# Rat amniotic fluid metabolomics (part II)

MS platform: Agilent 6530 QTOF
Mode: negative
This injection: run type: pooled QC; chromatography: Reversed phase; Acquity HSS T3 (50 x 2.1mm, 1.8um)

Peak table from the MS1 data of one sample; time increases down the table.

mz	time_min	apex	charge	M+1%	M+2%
384.250	7.68	9.9e2	-	-	-
232.916	7.70	1.6e3	-	-	-
274.068	7.70	1.2e3	-	-	-
235.925	7.72	1.2e3	-	-	-
248.962	7.76	2.1e3	-	-	-
304.914	7.84	1.7e3	-	-	-
197.023	7.86	1.4e3	-	-	-
130.961	7.88	1.4e3	-	-	-
104.954	7.88	1.1e3	-	-	-
196.025	7.91	3.3e3	-	-	-
255.234	7.91	9.7e2	-	-	-
245.096	7.92	1.0e3	-	-	-
245.092	7.94	1.0e3	-	-	-
256.954	7.95	9.9e2	-	-	-
140.986	7.99	4.6e3	-	-	-
197.021	7.99	1.4e3	-	-	-
191.019	8.00	1.0e3	-	-	-
207.051	8.03	1.1e3	-	-	-
130.963	8.04	1.2e3	-	-	-
161.050	8.04	1.2e3	-	-	-
207.931	8.05	1.3e3	-	-	-
230.958	8.09	9.6e2	-	-	-
269.010	8.13	4.2e3	1	12	-
258.981	8.14	1.9e3	-	-	-
361.036	8.15	2.1e3	-	-	-
330.979	8.16	9.6e2	-	-	-
297.038	8.16	1.6e3	-	-	-
391.138	8.17	1.3e3	-	-	-
134.865	8.18	2.4e3	-	-	-
207.053	8.18	1.1e3	-	-	-
205.012	8.20	3.0e3	1	15	-
194.983	8.20	1.8e3	-	-	-
283.264	8.21	1.2e3	-	-	-
180.973	8.24	3.1e3	-	-	-
164.928	8.26	4.6e3	-	-	-
173.081	8.26	2.7e3	1	16	-
426.191	8.28	1.0e3	-	-	-
207.051	8.31	9.5e2	-	-	-
744.373	8.33	2.9e3	2	74	-
130.962	8.34	1.4e3	-	-	-
190.928	8.34	1.3e3	-	-	-
755.363	8.34	1.1e3	2	51	-
171.065	8.36	1.9e3	-	-	-
378.918	8.36	1.2e3	-	-	-
221.946	8.37	1.0e3	-	-	-
235.925	8.38	1.2e3	-	-	-
300.902	8.38	1.0e3	-	-	-
197.024	8.40	1.0e3	-	-	-
159.101	8.41	1.1e3	-	-	-
456.200	8.43	1.9e3	-	-	-
488.226	8.43	1.7e3	-	-	-
611.066	8.46	1.5e3	-	-	-
539.068	8.46	1.1e3	-	-	-
543.080	8.46	4.8e3	-	-	-
471.079	8.46	3.7e3	1	20	-
482.112	8.46	2.0e3	-	-	-
549.095	8.46	1.8e3	1	30	-
843.216	8.47	4.2e3	-	-	-
771.216	8.47	2.8e3	-	-	-
435.166	8.48	1.3e3	-	-	-
490.056	8.48	1.2e3	-	-	-
765.201	8.48	1.1e3	1	58	57
739.731	8.48	9.7e2	-	-	-
779.243	8.49	1.4e3	-	-	-
774.208	8.49	1.0e3	-	-	-
406.092	8.49	9.4e2	-	-	-
569.146	8.50	2.7e3	-	-	-
283.135	8.50	2.2e3	1	27	-
221.134	8.50	1.3e3	-	-	-
547.163	8.50	1.0e3	1	40	-
505.977	8.51	2.7e3	1	28	95
445.060	8.51	2.4e3	1	19	-
831.229	8.51	2.3e3	1	64	-
710.250	8.51	1.9e3	2	75	-
744.243	8.51	1.4e3	1	49	-
694.528	8.51	1.4e3	-	-	-
471.008	8.51	1.3e3	1	30	-
833.206	8.51	1.2e3	1	48	-
894.311	8.51	3.2e3	2	104	-
693.600	8.51	2.8e3	-	-	-
443.106	8.51	2.1e3	1	28	-
143.087	8.51	1.9e3	-	-	-
347.305	8.51	1.7e3	-	-	-
755.247	8.51	1.4e3	1	55	-
791.202	8.51	1.2e3	-	-	-
383.281	8.51	1.1e3	-	-	-
897.824	8.52	1.0e3	-	-	-
744.746	8.53	1.2e3	2	61	-
441.123	8.54	2.0e3	-	-	-
459.123	8.54	1.1e3	1	35	-
782.245	8.55	3.7e3	-	-	-
465.067	8.55	2.3e3	-	-	-
844.219	8.55	2.0e3	-	-	-
849.229	8.55	1.4e3	1	52	-
479.109	8.55	1.2e3	1	39	-
491.062	8.55	1.2e3	-	-	-
772.219	8.55	1.0e3	-	-	-
739.230	8.55	9.9e2	-	-	-
773.216	8.56	1.2e3	-	-	-
544.083	8.56	1.5e3	1	28	-
